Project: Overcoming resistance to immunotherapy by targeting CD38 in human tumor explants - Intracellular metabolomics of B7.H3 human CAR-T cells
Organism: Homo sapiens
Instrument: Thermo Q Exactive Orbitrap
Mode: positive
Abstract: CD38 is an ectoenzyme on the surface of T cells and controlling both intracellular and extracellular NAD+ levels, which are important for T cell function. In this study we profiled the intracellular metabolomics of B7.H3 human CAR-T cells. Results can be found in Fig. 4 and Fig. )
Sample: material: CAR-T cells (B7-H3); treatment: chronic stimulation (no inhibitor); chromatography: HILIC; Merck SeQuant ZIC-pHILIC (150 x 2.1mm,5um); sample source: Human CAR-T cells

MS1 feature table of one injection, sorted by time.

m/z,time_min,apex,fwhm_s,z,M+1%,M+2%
145.061,10.78,4.9e5,11,-,-,-
230.133,10.78,2.5e5,12,-,-,-
522.204,10.80,7.7e5,25,1,20,-
527.159,10.80,7.4e5,20,-,-,-
273.072,10.80,4.5e5,31,-,-,-
161.056,10.80,2.6e5,12,-,-,-
230.027,10.82,2.7e5,13,-,-,-
301.053,10.82,2.7e5,39,-,-,-
335.074,10.82,2.7e5,9,-,-,-
212.104,10.82,2.4e5,33,-,-,-
339.104,10.87,1.3e6,34,-,-,-
236.124,10.87,5.7e5,16,-,-,-
142.948,10.87,2.6e5,19,-,-,-
361.086,10.87,2.3e5,21,-,-,-
369.054,10.89,1.4e6,14,1,14,-
203.053,10.89,8.9e5,11,-,-,-
364.099,10.89,4.2e5,23,-,-,-
766.778,10.89,2.5e5,7,-,-,-
244.079,10.89,2.4e5,11,-,-,-
710.036,10.89,2.0e5,8,-,-,-
319.077,10.91,2.3e5,15,-,-,-
529.971,10.95,1.2e6,15,1,31,18
571.000,10.95,7.6e5,14,1,28,19
261.121,10.95,4.1e5,80,-,-,-
551.953,10.95,2.4e5,13,-,-,-
289.067,10.95,2.3e5,13,-,-,-
447.068,10.95,2.2e5,11,-,-,-
140.082,10.95,2.2e5,30,-,-,-
617.823,10.97,7.7e5,29,-,-,-
529.989,10.97,2.6e5,9,-,-,-
712.079,11.01,2.7e5,14,-,-,-
128.954,11.03,4.6e5,23,-,-,-
164.128,11.03,2.3e5,25,-,-,-
202.119,11.05,3.9e5,25,-,-,-
318.093,11.07,5.0e5,16,-,-,-
617.698,11.07,3.8e5,21,-,-,-
706.513,11.07,3.2e5,28,-,-,-
830.592,11.07,2.2e5,25,-,-,-
261.072,11.09,1.3e6,11,1,8,-
288.083,11.09,6.1e5,14,-,-,-
618.199,11.09,6.0e5,33,-,-,-
706.370,11.09,3.9e5,19,-,-,-
341.091,11.09,2.9e5,20,1,36,-
229.046,11.09,2.7e5,12,-,-,-
295.114,11.09,2.4e5,23,-,-,-
766.700,11.09,2.1e5,49,-,-,-
705.797,11.11,2.3e5,15,-,-,-
228.050,11.13,3.6e5,10,-,-,-
231.061,11.15,1.4e6,9,1,8,-
617.949,11.15,1.1e6,26,-,-,-
618.074,11.15,1.1e6,20,-,-,-
706.226,11.15,6.5e5,23,-,-,-
618.325,11.15,5.1e5,21,-,-,-
705.940,11.15,4.5e5,28,-,-,-
712.151,11.15,3.0e5,16,-,-,-
363.056,11.15,2.7e5,15,-,-,-
618.450,11.15,2.6e5,19,-,-,-
711.936,11.15,2.4e5,21,-,-,-
212.085,11.15,2.4e5,51,-,-,-
706.656,11.15,2.3e5,8,-,-,-
430.110,11.15,2.2e5,34,-,-,-
766.623,11.15,2.1e5,29,-,-,-
385.038,11.15,2.0e5,14,-,-,-
274.056,11.17,1.8e6,10,1,10,-
405.010,11.17,6.7e5,12,-,-,-
185.112,11.17,6.6e5,46,1,12,-
706.083,11.17,6.2e5,28,-,-,-
348.070,11.17,6.0e5,40,-,-,-
422.036,11.17,4.6e5,12,-,-,-
584.090,11.17,3.3e5,10,-,-,-
294.082,11.17,3.0e5,15,-,-,-
282.082,11.17,2.9e5,12,-,-,-
226.180,11.17,2.7e5,227,-,-,-
766.853,11.17,2.6e5,20,-,-,-
484.129,11.17,2.3e5,16,-,-,-
248.077,11.17,2.1e5,19,-,-,-
206.114,11.19,1.2e6,32,1,10,-
482.998,11.19,8.8e5,20,1,15,-
314.108,11.19,6.3e5,13,-,-,-
481.124,11.19,4.5e5,14,-,-,-
321.093,11.19,3.7e5,21,-,-,-
469.001,11.19,3.4e5,15,-,-,-
200.056,11.19,3.0e5,14,-,-,-
193.134,11.19,2.6e5,407,-,-,-
365.083,11.21,1.7e6,14,1,12,-
226.056,11.21,2.9e5,12,-,-,-
447.019,11.21,2.4e5,8,-,-,-
412.963,11.21,2.3e5,16,-,-,-
408.007,11.21,2.1e5,13,-,-,-
162.998,11.21,2.0e5,22,-,-,-
210.061,11.23,1.7e6,10,1,7,-
268.967,11.23,3.9e5,23,-,-,-
136.062,11.25,1.8e6,39,1,6,-
231.011,11.25,1.2e6,15,1,9,-
369.101,11.25,7.4e5,10,-,-,-
291.082,11.25,6.4e5,13,1,12,-
362.070,11.25,5.7e5,16,-,-,-
366.097,11.25,4.3e5,10,1,23,-
112.087,11.25,4.2e5,34,-,-,-
387.065,11.25,3.0e5,20,-,-,-
246.985,11.25,2.5e5,19,-,-,-
322.077,11.25,2.1e5,25,-,-,-
196.983,11.25,2.1e5,36,-,-,-
181.009,11.26,1.5e6,37,-,-,-
330.030,11.26,2.2e5,28,-,-,-
291.130,11.28,5.2e5,10,-,-,-
317.062,11.28,4.7e5,10,-,-,-
175.144,11.28,2.8e5,15,-,-,-
364.066,11.30,2.7e5,12,-,-,-
434.944,11.30,2.2e5,42,-,-,-
292.114,11.32,5.7e5,22,1,12,-
335.072,11.32,4.3e5,12,-,-,-
233.125,11.32,2.7e5,14,-,-,-
359.071,11.32,2.3e5,15,-,-,-
203.151,11.36,1.3e6,18,1,9,-
258.061,11.38,9.0e5,12,1,13,-
246.108,11.42,2.2e5,54,-,-,-
274.975,11.44,3.6e5,34,-,-,-
247.056,11.46,7.6e5,9,1,9,-
276.119,11.46,3.9e5,16,-,-,-
356.967,11.46,3.5e5,42,-,-,-
431.103,11.46,3.0e5,12,-,-,-
269.038,11.46,2.1e5,11,-,-,-
434.106,11.48,9.8e5,12,1,9,8
242.642,11.48,5.4e5,16,2,27,-
404.026,11.48,2.3e5,12,-,-,-
365.070,11.48,2.2e5,13,-,-,-
277.103,11.50,1.1e6,11,1,12,-
273.072,11.54,4.7e5,12,-,-,-
710.794,11.54,2.1e5,23,-,-,-
621.068,11.56,5.6e5,25,-,-,-
411.111,11.56,5.5e5,15,1,16,-
710.651,11.56,4.2e5,36,-,-,-
621.445,11.60,1.4e6,39,-,-,-
621.194,11.60,1.2e6,33,-,-,-
621.570,11.60,1.1e6,25,-,-,-
408.107,11.60,2.8e5,15,-,-,-
313.064,11.60,2.4e5,11,-,-,-
394.091,11.60,2.2e5,11,-,-,-
710.222,11.62,2.0e6,39,1,5,-
229.046,11.62,7.4e5,13,-,-,-
176.103,11.62,4.4e5,77,-,-,-
251.028,11.62,4.4e5,16,-,-,-
828.758,11.62,2.9e5,41,-,-,-
346.088,11.62,2.3e5,18,-,-,-
499.225,11.64,6.9e5,15,1,22,-
621.821,11.64,5.0e5,18,-,-,-
304.162,11.64,3.1e5,9,-,-,-
621.319,11.65,1.4e6,40,-,-,-
621.695,11.65,6.1e5,36,-,-,-
828.925,11.65,2.2e5,28,-,-,-
830.591,11.65,2.1e5,6,3,85,-
828.090,11.67,1.3e6,38,-,-,-
827.923,11.67,9.2e5,41,3,136,-
710.508,11.67,7.3e5,38,-,-,-
827.756,11.67,4.9e5,25,-,-,-
828.424,11.73,9.7e5,25,-,-,-
293.102,11.75,1.9e6,16,1,9,-
710.365,11.75,1.2e6,36,-,-,-
709.649,11.75,8.1e5,38,-,-,-
828.592,11.75,6.3e5,33,-,-,-
128.954,11.75,5.1e5,27,-,-,-
311.113,11.77,4.7e5,16,-,-,-
364.099,11.81,1.4e6,14,1,15,-
386.081,11.81,4.0e5,11,-,-,-
309.166,11.85,4.3e5,19,1,14,-
174.998,11.85,2.1e5,13,-,-,-
369.054,11.87,7.6e5,13,1,12,-
712.363,11.87,3.2e5,16,-,-,-
712.220,11.87,2.7e5,41,-,-,-
712.077,11.89,3.5e5,36,-,-,-
329.059,11.91,2.3e5,13,-,-,-
267.119,11.93,4.0e5,18,-,-,-
195.077,11.93,2.8e5,13,-,-,-
257.077,11.93,2.6e5,11,-,-,-
207.098,11.93,2.5e5,20,-,-,-
310.087,11.95,1.9e6,11,2,19,-
172.024,11.95,5.4e5,11,-,-,-
616.163,11.95,4.8e5,12,1,26,36
613.160,11.95,4.0e5,11,1,26,-
641.150,11.95,3.6e5,12,1,21,-
173.137,11.95,2.9e5,453,-,-,-
289.067,11.95,2.6e5,8,-,-,-
141.051,11.95,2.5e5,14,-,-,-
123.040,11.97,1.5e6,15,1,4,13
164.067,11.97,8.9e5,15,1,10,16
195.025,11.97,7.5e5,11,1,14,14
265.103,11.97,4.2e5,93,-,-,-
212.091,11.97,3.3e5,58,-,-,-
247.056,11.97,2.8e5,14,-,-,-
308.585,11.97,2.7e5,11,1,30,-
322.077,11.97,2.1e5,11,-,-,-
217.046,11.99,2.4e5,8,-,-,-
256.951,11.99,2.3e5,13,-,-,-
502.003,12.01,3.2e5,14,-,-,-
319.077,12.03,5.7e5,11,1,10,-
484.977,12.03,3.8e5,14,-,-,-
164.103,12.05,8.1e5,21,-,-,-
134.967,12.05,3.8e5,20,-,-,-
338.342,12.05,2.2e5,244,-,-,-
263.087,12.07,2.1e5,16,-,-,-
156.949,12.11,4.3e5,21,-,-,-
444.032,12.12,4.6e5,15,1,15,-
284.197,12.12,3.9e5,189,-,-,-
317.048,12.16,6.4e5,12,1,11,-
201.040,12.16,6.2e5,15,1,10,-
308.109,12.16,2.1e5,11,-,-,-
189.160,12.18,1.1e6,14,1,11,-
164.921,12.18,4.3e5,11,-,-,-
142.939,12.20,4.1e5,11,-,-,-
215.016,12.30,5.3e5,13,-,-,-
235.093,12.32,1.9e6,20,1,9,-
483.993,12.32,2.9e5,15,-,-,-
261.121,12.40,4.7e5,113,-,-,-
384.077,12.48,2.4e5,14,-,-,-
411.015,12.50,2.1e5,13,-,-,-
115.087,12.52,9.8e5,15,1,6,-
389.033,12.52,5.8e5,12,1,14,-
231.117,12.52,2.8e5,21,-,-,-
319.077,12.58,4.9e5,12,1,13,-
208.045,12.60,2.6e5,14,-,-,-
744.590,12.62,2.3e5,19,-,-,-
199.143,12.66,2.3e5,23,-,-,-
218.114,12.68,2.3e5,42,-,-,-
144.102,12.72,9.8e5,18,1,8,-
309.079,12.96,1.8e6,13,1,9,4
523.999,12.98,2.8e5,17,-,-,-
162.962,13.12,3.3e5,23,-,-,-
184.944,13.13,3.0e5,24,-,-,-
203.103,13.17,4.1e5,40,-,-,-
89.071,13.27,5.5e5,279,-,-,-
146.064,13.27,2.5e5,20,-,-,-
118.050,13.31,2.2e5,32,-,-,-
101.067,13.31,2.1e5,9,-,-,-
102.074,13.33,1.6e6,27,1,5,-
84.045,13.33,5.0e5,26,-,-,-
101.074,13.33,2.6e5,19,-,-,-
255.064,13.33,2.4e5,26,-,-,-
147.077,13.35,4.6e5,22,-,-,-
102.068,13.35,2.6e5,26,-,-,-
388.175,13.35,2.6e5,27,-,-,-
127.050,13.35,2.5e5,27,-,-,-
159.077,13.35,2.1e5,33,-,-,-
779.428,13.37,2.6e5,11,-,-,-
714.893,13.39,3.6e5,52,-,-,-
178.085,13.39,2.5e5,26,-,-,-
179.048,13.39,2.2e5,30,-,-,-
90.055,13.41,5.8e5,40,-,-,-
246.181,13.43,1.5e6,19,-,-,-
101.075,13.45,2.1e5,22,-,-,-
714.811,13.47,5.3e5,27,-,-,-
779.519,13.47,3.4e5,28,-,-,-
779.701,13.49,2.7e5,32,-,-,-
148.116,13.51,3.2e5,17,-,-,-
290.269,13.51,2.6e5,423,-,-,-
88.087,13.55,3.9e5,64,-,-,-
714.727,13.57,5.8e5,27,-,-,-
714.476,13.57,3.1e5,13,-,-,-
714.644,13.59,5.4e5,27,-,-,-
169.134,13.59,2.5e5,447,-,-,-
219.190,13.59,2.5e5,44,-,-,-
154.124,13.61,1.6e6,18,-,-,-
90.095,13.63,7.0e5,18,-,-,-
136.100,13.63,6.8e5,19,-,-,-
199.091,13.63,4.3e5,17,-,-,-
154.130,13.63,3.7e5,18,-,-,-
277.180,13.63,2.1e5,410,-,-,-
248.124,13.65,4.5e5,43,-,-,-
155.118,13.65,2.0e5,20,-,-,-
714.977,13.67,2.5e5,34,-,-,-
714.560,13.71,4.0e5,32,-,-,-
344.059,13.73,2.2e5,11,-,-,-
128.071,13.73,2.0e5,35,-,-,-
135.088,13.77,5.1e5,31,-,-,-
205.118,13.79,3.6e5,31,-,-,-
235.093,13.81,6.5e5,20,-,-,-
187.108,13.85,2.5e5,30,-,-,-
168.138,13.86,5.5e5,450,-,-,-
144.077,13.88,7.6e5,5,-,-,-
175.109,13.88,3.2e5,21,-,-,-
73.076,13.88,3.1e5,6,-,-,-
88.076,13.90,1.3e6,446,1,6,-
187.144,13.90,3.4e5,509,-,-,-
779.610,13.92,3.1e5,44,-,-,-
709.792,13.92,2.5e5,12,-,-,-
199.143,13.92,2.4e5,19,-,-,-
185.117,13.94,4.4e5,19,-,-,-
175.111,14.00,7.9e5,9,-,-,-
304.900,14.00,3.2e5,189,-,-,-
116.082,14.00,3.1e5,33,-,-,-
138.105,14.02,1.2e6,8,-,-,-
175.126,14.02,6.1e5,19,-,-,-
175.057,14.02,2.3e5,15,-,-,-
185.118,14.04,1.2e6,12,-,-,-
70.065,14.04,2.9e5,13,-,-,-
185.114,14.04,2.2e5,16,-,-,-
157.108,14.04,2.0e5,14,-,-,-
176.116,14.06,1.9e6,21,-,-,-
185.139,14.06,4.7e5,13,-,-,-
116.071,14.08,7.4e5,22,-,-,-
197.101,14.08,3.8e5,16,-,-,-
186.134,14.08,2.5e5,18,-,-,-
158.093,14.10,1.2e6,22,-,-,-
185.059,14.10,2.7e5,20,-,-,-
130.098,14.12,1.2e6,22,1,8,-
167.104,14.12,1.1e6,24,-,-,-
779.610,14.12,2.6e5,4,-,-,-
136.103,14.12,2.3e5,15,-,-,-
710.364,14.12,2.2e5,14,-,-,-
229.091,14.12,2.0e5,16,-,-,-
175.127,14.14,8.2e5,24,-,-,-
207.109,14.14,5.1e5,18,-,-,-
276.196,14.14,3.3e5,360,-,-,-
710.221,14.14,2.6e5,15,-,-,-
122.085,14.16,8.2e5,24,-,-,-
167.117,14.16,2.6e5,20,-,-,-
253.096,14.16,2.2e5,20,-,-,-
138.106,14.18,1.4e6,12,-,-,-
75.076,14.18,3.6e5,16,-,-,-
185.194,14.18,2.9e5,18,-,-,-
175.181,14.18,2.2e5,7,-,-,-
185.121,14.20,9.7e5,15,-,-,-
175.113,14.20,6.7e5,9,-,-,-
263.105,14.20,3.1e5,20,-,-,-
112.087,14.22,5.6e5,46,-,-,-
185.141,14.22,2.1e5,25,-,-,-
400.888,14.30,2.6e5,194,-,-,-
185.062,14.30,2.0e5,21,-,-,-
120.095,14.32,6.7e5,30,-,-,-
156.077,14.32,4.2e5,75,-,-,-
144.138,14.32,2.9e5,456,-,-,-
382.877,14.32,2.3e5,193,-,-,-
216.196,14.32,2.1e5,429,-,-,-
75.076,14.32,2.0e5,8,-,-,-
202.119,14.42,2.0e5,34,-,-,-
189.135,14.51,5.4e5,18,-,-,-
322.910,14.51,3.9e5,242,-,-,-
229.130,14.51,2.8e5,31,-,-,-
166.071,14.61,7.0e5,119,1,5,-
235.093,14.67,1.4e6,27,1,10,-
120.066,14.69,5.1e5,130,-,-,-
204.098,14.73,2.7e5,31,-,-,-
236.124,14.83,2.3e5,25,-,-,-
89.071,14.97,2.0e6,41,1,4,-
147.077,14.97,1.1e6,31,1,6,-
129.066,14.97,5.0e5,35,-,-,-
203.103,15.09,4.3e5,41,-,-,-
221.113,15.15,4.9e5,35,-,-,-
257.933,15.45,9.6e5,20,-,-,-
262.888,15.45,4.9e5,20,-,-,-
284.870,15.45,3.1e5,22,-,-,-
119.082,15.59,1.5e6,30,1,5,-
261.121,15.81,5.4e5,168,-,-,-
136.062,15.91,2.9e5,228,-,-,-
173.117,15.93,2.4e5,185,-,-,-
236.124,16.19,3.1e5,24,-,-,-
128.954,16.35,1.7e6,190,-,-,-
176.103,16.43,1.8e6,24,1,6,-
374.904,16.91,4.7e5,65,1,17,-
351.938,16.91,3.3e5,175,-,-,-
200.201,16.99,1.0e6,58,1,12,-
164.103,16.99,5.5e5,37,-,-,-
184.206,16.99,2.3e5,78,-,-,-
198.001,17.03,2.4e5,199,-,-,-
197.017,17.07,2.8e5,178,-,-,-
88.076,17.13,1.2e6,58,-,-,-
74.097,17.13,7.1e5,158,-,-,-
75.055,17.13,5.2e5,22,-,-,-
84.064,17.13,2.1e5,5,-,-,-
143.040,17.17,9.3e5,58,-,-,-
250.051,17.17,2.1e5,58,-,-,-
119.040,17.21,2.5e5,58,-,-,-
244.933,17.23,3.0e5,66,-,-,-
375.938,17.23,2.4e5,195,-,-,-
297.960,17.25,2.0e5,66,-,-,-
139.018,17.39,4.1e5,6,-,-,-
97.991,17.39,3.4e5,5,-,-,-
122.006,17.39,3.0e5,7,-,-,-
186.944,17.39,2.7e5,10,-,-,-
101.071,17.39,2.1e5,4,-,-,-
120.972,17.39,2.1e5,5,-,-,-
129.139,17.41,3.3e5,42,-,-,-
105.066,17.43,3.2e5,14,-,-,-
266.915,17.43,3.0e5,10,-,-,-
296.926,17.43,2.8e5,10,-,-,-
344.892,17.43,2.4e5,22,-,-,-
422.868,17.43,2.2e5,8,-,-,-
144.928,17.45,9.1e5,22,-,-,-
135.077,17.47,9.9e5,18,-,-,-
148.061,17.47,8.8e5,18,1,6,-
166.084,17.47,5.2e5,19,-,-,-
147.077,17.47,3.3e5,18,-,-,-
290.884,17.49,2.8e5,16,-,-,-
144.077,17.49,2.2e5,21,-,-,-
165.080,17.55,5.0e5,20,-,-,-
194.115,17.57,1.0e6,13,1,12,-
269.061,17.57,5.4e5,18,-,-,-
250.178,17.57,2.6e5,19,-,-,-
191.084,17.60,3.4e5,19,-,-,-
484.896,17.62,2.6e5,18,-,-,-
